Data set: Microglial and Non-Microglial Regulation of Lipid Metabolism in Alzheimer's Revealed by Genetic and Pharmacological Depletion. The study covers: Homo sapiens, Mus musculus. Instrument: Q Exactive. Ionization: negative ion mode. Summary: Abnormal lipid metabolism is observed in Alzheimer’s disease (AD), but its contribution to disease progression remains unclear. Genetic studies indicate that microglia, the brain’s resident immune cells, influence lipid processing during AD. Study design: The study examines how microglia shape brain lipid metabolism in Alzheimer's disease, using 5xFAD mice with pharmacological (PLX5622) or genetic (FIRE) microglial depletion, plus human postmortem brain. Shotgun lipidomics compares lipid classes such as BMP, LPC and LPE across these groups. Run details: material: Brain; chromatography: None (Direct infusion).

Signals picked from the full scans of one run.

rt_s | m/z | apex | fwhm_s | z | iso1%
2 | 611.092 | 6.4e5 | 6 | - | -
2 | 784.440 | 2.7e5 | 20 | - | -
2 | 920.609 | 2.4e5 | 58 | - | -
3 | 830.518 | 7.7e5 | 27 | - | -
3 | 766.392 | 5.6e5 | 233 | - | -
3 | 718.524 | 1.1e5 | 5 | - | -
4 | 793.553 | 1.8e5 | 5 | - | -
4 | 769.392 | 1.7e5 | 15 | - | -
4 | 831.522 | 3.7e5 | 21 | - | -
4 | 806.499 | 1.8e5 | 7 | - | -
4 | 820.602 | 1.4e5 | 23 | - | -
5 | 878.517 | 1.8e5 | 11 | 1 | 50
5 | 879.497 | 1.2e5 | 19 | - | -
5 | 782.405 | 1.1e5 | 9 | - | -
5 | 789.544 | 1.7e6 | 233 | - | -
5 | 846.554 | 6.6e5 | 27 | - | -
5 | 758.485 | 4.3e5 | 229 | - | -
5 | 778.474 | 2.8e5 | 28 | - | -
5 | 819.546 | 1.9e5 | 4 | - | -
5 | 858.550 | 1.8e5 | 8 | - | -
5 | 881.536 | 1.7e5 | 25 | - | -
5 | 861.546 | 1.1e5 | 9 | - | -
5 | 821.465 | 1.0e5 | 9 | - | -
6 | 770.523 | 3.6e6 | 233 | - | -
6 | 810.518 | 1.4e6 | 233 | 1 | 43
6 | 817.531 | 1.3e6 | 233 | - | -
6 | 711.434 | 1.1e6 | 233 | - | -
6 | 826.487 | 7.8e5 | 27 | - | -
6 | 725.449 | 6.9e5 | 232 | - | -
6 | 824.494 | 6.6e5 | 233 | 1 | 54
6 | 839.558 | 5.9e5 | 233 | - | -
6 | 814.548 | 4.2e5 | 32 | 1 | 50
6 | 819.528 | 4.0e5 | 46 | 1 | 28
6 | 848.651 | 2.8e5 | 18 | - | -
6 | 894.479 | 2.8e5 | 12 | 1 | 50
6 | 822.557 | 2.3e5 | 13 | - | -
6 | 785.443 | 1.5e5 | 18 | - | -
6 | 786.498 | 1.2e5 | 3 | - | -
6 | 818.578 | 1.2e5 | 17 | - | -
6 | 830.624 | 1.1e5 | 35 | - | -
6 | 834.525 | 1.6e7 | 233 | 1 | 52
6 | 765.564 | 4.5e6 | 233 | 1 | 45
6 | 860.634 | 2.9e6 | 233 | - | -
6 | 746.509 | 2.0e6 | 233 | - | -
6 | 750.540 | 1.7e6 | 233 | - | -
6 | 797.561 | 1.3e6 | 233 | - | -
6 | 728.556 | 9.1e5 | 233 | - | -
6 | 744.431 | 7.7e5 | 233 | - | -
6 | 818.624 | 7.1e5 | 233 | - | -
6 | 716.519 | 6.8e5 | 233 | - | -
6 | 869.561 | 5.0e5 | 233 | - | -
6 | 856.533 | 4.9e5 | 20 | 1 | 55
6 | 776.556 | 3.8e5 | 31 | - | -
6 | 843.527 | 3.2e5 | 20 | - | -
6 | 660.538 | 3.2e5 | 176 | - | -
6 | 832.639 | 2.8e5 | 32 | 1 | 56
6 | 842.623 | 2.4e5 | 30 | - | -
6 | 894.573 | 2.3e5 | 28 | 1 | 49
6 | 809.587 | 1.5e5 | 21 | - | -
6 | 898.505 | 1.4e5 | 7 | - | -
6 | 781.556 | 1.3e5 | 34 | - | -
6 | 778.533 | 1.3e5 | 4 | - | -
6 | 800.561 | 1.2e5 | 21 | - | -
7 | 760.510 | 5.8e5 | 233 | - | -
7 | 858.517 | 5.6e5 | 233 | - | -
7 | 807.546 | 4.8e5 | 233 | - | -
7 | 863.609 | 3.7e5 | 27 | 1 | 27
7 | 870.553 | 2.8e5 | 26 | - | -
7 | 752.547 | 2.3e5 | 9 | - | -
7 | 902.517 | 1.9e5 | 23 | - | -
7 | 921.612 | 1.5e5 | 26 | - | -
7 | 732.551 | 1.4e5 | 8 | - | -
7 | 884.564 | 1.4e5 | 18 | - | -
7 | 851.608 | 1.3e5 | 10 | - | -
7 | 579.445 | 1.2e5 | 18 | - | -
7 | 896.609 | 1.1e5 | 13 | - | -
7 | 892.613 | 1.9e5 | 25 | - | -
7 | 827.555 | 1.4e5 | 24 | - | -
7 | 825.520 | 1.4e5 | 29 | - | -
7 | 910.548 | 1.2e5 | 32 | - | -
8 | 631.504 | 3.8e5 | 233 | - | -
8 | 770.424 | 2.5e5 | 18 | 1 | 41
8 | 804.468 | 1.8e5 | 28 | - | -
8 | 794.598 | 1.7e5 | 24 | - | -
8 | 848.562 | 1.1e5 | 13 | - | -
8 | 814.719 | 1.7e5 | 18 | - | -
8 | 747.432 | 1.5e5 | 14 | - | -
8 | 838.536 | 1.2e5 | 18 | - | -
8 | 924.640 | 1.1e5 | 10 | - | -
9 | 681.470 | 6.2e5 | 233 | - | -
9 | 793.555 | 1.9e5 | 36 | - | -
9 | 860.470 | 1.6e5 | 14 | - | -
9 | 914.493 | 1.3e5 | 18 | - | -
9 | 904.513 | 1.3e5 | 18 | - | -
9 | 912.456 | 1.3e5 | 32 | - | -
9 | 724.445 | 1.4e6 | 233 | - | -
9 | 853.504 | 6.1e5 | 27 | - | -
9 | 799.559 | 4.6e5 | 177 | - | -
9 | 809.503 | 3.3e5 | 27 | - | -
9 | 860.589 | 2.7e5 | 31 | - | -
9 | 768.513 | 2.1e5 | 8 | - | -
9 | 838.624 | 2.0e5 | 32 | - | -
9 | 737.532 | 2.0e5 | 28 | - | -
9 | 848.590 | 1.7e5 | 18 | - | -
9 | 877.623 | 1.4e5 | 50 | - | -
9 | 832.498 | 1.4e5 | 6 | - | -
9 | 855.520 | 1.2e5 | 8 | - | -
9 | 847.501 | 1.2e5 | 11 | - | -
9 | 906.593 | 1.0e5 | 10 | - | -
10 | 834.618 | 5.6e6 | 233 | 1 | 53
10 | 721.518 | 2.6e6 | 233 | - | -
10 | 816.527 | 2.4e6 | 233 | - | -
10 | 722.510 | 2.1e6 | 233 | - | -
10 | 892.483 | 7.8e5 | 233 | - | -
10 | 854.497 | 6.9e5 | 24 | - | -
10 | 807.590 | 4.0e5 | 229 | - | -
10 | 768.389 | 3.5e5 | 228 | - | -
10 | 818.543 | 3.2e5 | 20 | - | -
10 | 780.511 | 2.7e5 | 35 | - | -
10 | 776.398 | 2.3e5 | 21 | - | -
10 | 755.574 | 1.9e5 | 22 | - | -
10 | 830.483 | 1.7e5 | 11 | - | -
10 | 889.505 | 1.7e5 | 12 | - | -
10 | 845.606 | 1.2e5 | 15 | - | -
10 | 781.473 | 1.2e5 | 54 | - | -
10 | 802.493 | 1.2e5 | 11 | - | -
10 | 851.493 | 1.2e5 | 16 | - | -
10 | 730.562 | 1.2e5 | 17 | - | -
10 | 770.565 | 1.1e5 | 19 | - | -
10 | 856.496 | 1.1e5 | 7 | - | -
10 | 898.484 | 1.0e5 | 17 | - | -
10 | 856.513 | 1.2e5 | 14 | - | -
10 | 820.639 | 1.2e5 | 6 | - | -
11 | 868.558 | 8.6e5 | 233 | - | -
11 | 864.502 | 2.0e5 | 20 | - | -
11 | 903.601 | 1.4e5 | 27 | - | -
11 | 783.568 | 1.2e5 | 16 | - | -
11 | 568.265 | 1.1e5 | 9 | - | -
11 | 678.431 | 1.1e7 | 233 | - | -
11 | 720.515 | 6.1e6 | 233 | - | -
11 | 844.639 | 4.2e6 | 233 | 1 | 54
11 | 779.514 | 2.5e6 | 233 | - | -
11 | 861.637 | 1.5e6 | 233 | - | -
11 | 747.513 | 1.4e6 | 233 | - | -
11 | 848.633 | 1.3e6 | 233 | - | -
11 | 767.561 | 1.2e6 | 233 | - | -
11 | 806.542 | 1.1e6 | 233 | - | -
11 | 865.649 | 8.7e5 | 233 | - | -
11 | 742.535 | 6.5e5 | 233 | - | -
11 | 808.499 | 5.4e5 | 233 | - | -
11 | 787.526 | 5.1e5 | 21 | - | -
11 | 794.562 | 5.0e5 | 131 | - | -
11 | 717.523 | 3.6e5 | 118 | - | -
11 | 886.603 | 3.6e5 | 44 | - | -
11 | 764.555 | 2.4e5 | 21 | - | -
11 | 858.618 | 2.1e5 | 13 | - | -
11 | 833.517 | 1.8e5 | 17 | - | -
11 | 910.460 | 1.5e5 | 31 | - | -
12 | 820.621 | 1.9e5 | 18 | - | -
12 | 752.556 | 1.4e5 | 9 | - | -
12 | 903.520 | 1.2e5 | 12 | - | -
13 | 679.503 | 2.9e5 | 29 | - | -
13 | 805.471 | 1.1e5 | 14 | - | -
13 | 815.722 | 1.1e5 | 24 | - | -
13 | 531.302 | 1.1e5 | 12 | - | -
14 | 746.557 | 1.3e5 | 15 | - | -
15 | 688.479 | 6.9e5 | 233 | - | -
15 | 779.559 | 4.3e5 | 233 | - | -
15 | 657.519 | 4.3e5 | 233 | - | -
15 | 780.552 | 2.2e5 | 21 | - | -
15 | 880.607 | 1.1e5 | 4 | - | -
16 | 798.555 | 6.5e5 | 23 | - | -
16 | 702.541 | 1.2e5 | 20 | - | -
16 | 786.498 | 1.1e5 | 4 | - | -
16 | 836.469 | 1.9e5 | 20 | - | -
16 | 772.581 | 1.1e5 | 28 | - | -
17 | 876.583 | 1.5e5 | 38 | - | -
17 | 819.570 | 1.3e5 | 8 | - | -
17 | 758.566 | 1.3e5 | 25 | - | -
17 | 846.477 | 1.0e5 | 10 | - | -
17 | 847.558 | 3.8e5 | 233 | - | -
17 | 501.279 | 1.1e5 | 3 | - | -
17 | 849.593 | 1.1e5 | 27 | - | -
18 | 833.607 | 2.7e5 | 233 | - | -
18 | 760.581 | 1.2e5 | 35 | - | -
19 | 838.632 | 2.4e5 | 5 | - | -
19 | 718.534 | 1.4e5 | 15 | - | -
19 | 709.453 | 1.3e5 | 24 | - | -
20 | 902.598 | 2.1e5 | 7 | - | -
20 | 892.926 | 1.2e5 | 55 | - | -
20 | 820.639 | 1.1e5 | 6 | - | -
20 | 872.633 | 1.2e5 | 50 | - | -
20 | 574.457 | 1.1e5 | 4 | - | -
20 | 783.568 | 1.0e5 | 16 | - | -
21 | 686.854 | 2.6e5 | 24 | - | -
21 | 823.540 | 1.2e5 | 20 | - | -
21 | 818.837 | 1.1e5 | 9 | - | -
21 | 656.572 | 1.2e5 | 31 | - | -
21 | 655.504 | 1.1e5 | 17 | - | -
22 | 557.945 | 1.1e5 | 16 | - | -
